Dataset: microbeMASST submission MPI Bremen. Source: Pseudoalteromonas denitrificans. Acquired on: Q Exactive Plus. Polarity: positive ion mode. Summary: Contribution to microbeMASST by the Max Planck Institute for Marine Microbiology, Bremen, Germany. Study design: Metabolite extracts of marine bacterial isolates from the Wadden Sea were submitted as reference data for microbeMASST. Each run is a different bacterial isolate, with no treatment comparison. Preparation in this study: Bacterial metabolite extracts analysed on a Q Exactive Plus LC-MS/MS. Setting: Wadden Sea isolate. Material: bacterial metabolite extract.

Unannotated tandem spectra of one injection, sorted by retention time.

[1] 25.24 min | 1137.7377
439.2013 12
495.2639 100
551.3259 67
607.3881 21

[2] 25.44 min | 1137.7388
439.2017 11
495.2636 100
551.3265 77
607.3884 23

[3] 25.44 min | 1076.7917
86.0964 100
173.1278 26
183.1124 24
197.1272 23
201.1219 37
231.1693 14
296.1954 79
297.1980 26
314.2051 38
379.2336 28
397.2440 40
422.3959 22
423.3994 14
495.2635 51
519.4127 13
520.4149 32
551.3250 30
582.3938 13
591.3794 24
609.3905 27
610.3926 28
628.4055 25

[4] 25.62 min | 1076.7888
86.0965 100
173.1278 27
197.1277 21
201.1224 41
268.2011 21
296.1956 81
310.2091 19
314.2056 43
379.2319 31
397.2426 44
422.3968 33
427.2901 26
468.3173 21
478.2996 33
496.3090 35
510.3262 25
519.4142 56
581.3975 31
591.3833 48
604.5023 31
609.3945 78
627.4041 27

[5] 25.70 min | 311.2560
55.0548 16
57.0341 28
57.0704 21
67.0546 26
69.0703 54
71.0858 13
81.0701 51
83.0857 56
93.0699 14
95.0856 44
97.0649 10
97.1012 47
107.0854 19
109.1010 18
111.1166 12
121.1009 40
123.1164 13
135.1163 33
137.1317 11
149.1317 17
237.2201 10
311.2552 100

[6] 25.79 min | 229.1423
57.0341 11
67.0547 42
83.0857 6
109.1010 100
119.0852 9
137.0954 6
155.1060 17
173.1167 30
229.1411 64

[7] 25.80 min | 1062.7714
86.0965 100
183.1118 9
187.1066 12
268.1996 8
282.1795 21
296.1949 38
300.1880 8
314.2056 36
369.2108 21
422.3952 27
436.2887 11
450.3915 9
464.2843 26
478.3036 13
482.2974 13
505.3964 10
519.4116 40
577.3639 32
595.3751 33
604.5002 30
613.3868 13
618.4772 8

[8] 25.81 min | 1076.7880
86.0966 100
173.1278 24
183.1120 19
197.1275 20
201.1226 34
296.1955 74
314.2059 46
379.2328 32
397.2430 35
422.3965 30
427.2900 30
468.3159 21
478.3013 34
492.3161 25
496.3101 31
510.3261 25
519.4138 51
581.3997 31
591.3828 43
604.5020 37
609.3943 77
627.4058 26

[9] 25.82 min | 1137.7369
439.2023 13
495.2639 100
551.3265 69
607.3885 22

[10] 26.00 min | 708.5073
439.2019 12
495.2638 100
551.3263 78
607.3882 26

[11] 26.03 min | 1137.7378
439.2013 12
495.2638 100
551.3262 66
607.3875 18

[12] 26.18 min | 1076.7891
86.0965 100
173.1277 24
197.1276 24
201.1226 34
286.2110 20
296.1953 84
314.2057 52
379.2319 34
397.2427 44
409.2789 20
422.3976 37
427.2894 28
478.3003 34
492.3163 21
496.3110 35
510.3264 28
519.4137 57
581.3995 30
591.3839 48
604.5021 36
609.3937 80
627.4042 31

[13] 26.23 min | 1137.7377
439.2015 12
495.2640 100
551.3265 74
607.3884 21

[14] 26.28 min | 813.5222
69.0703 4
81.0702 5
83.0858 5
86.0966 5
95.0858 5
97.1011 4
151.0973 11
165.1266 5
184.0727 100
185.0763 12
191.1423 6
289.2149 30
327.2313 4
345.2406 21
353.3031 7

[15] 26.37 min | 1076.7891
86.0966 100
173.1276 26
183.1122 20
197.1279 23
201.1227 38
286.2116 20
296.1955 80
314.2060 42
379.2321 31
397.2431 36
422.3980 36
427.2897 26
478.3006 29
492.3161 21
496.3116 33
510.3275 24
519.4141 57
581.3989 25
591.3842 44
604.5013 35
609.3946 80
627.4058 25

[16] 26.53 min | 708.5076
439.2015 12
495.2640 100
551.3264 81
607.3885 27

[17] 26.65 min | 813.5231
69.0703 5
81.0700 5
95.0855 7
151.0972 12
165.1264 6
184.0726 100
185.0760 12
191.1423 5
289.2147 29
327.2311 4
345.2409 22
353.3023 9
641.5110 6

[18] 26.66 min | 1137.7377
439.2024 13
495.2642 100
551.3266 67
607.3883 23

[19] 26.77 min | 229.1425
57.0340 10
67.0546 38
83.0855 5
95.0855 7
109.1011 100
119.0853 7
137.0954 7
155.1062 16
173.1166 35
229.1413 54

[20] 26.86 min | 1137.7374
439.2017 15
495.2637 100
551.3264 69
607.3892 19

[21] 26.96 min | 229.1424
57.0340 9
67.0546 42
83.0856 4
95.0853 6
109.1011 100
119.0854 7
137.0952 5
155.1058 17
173.1166 29
229.1412 58
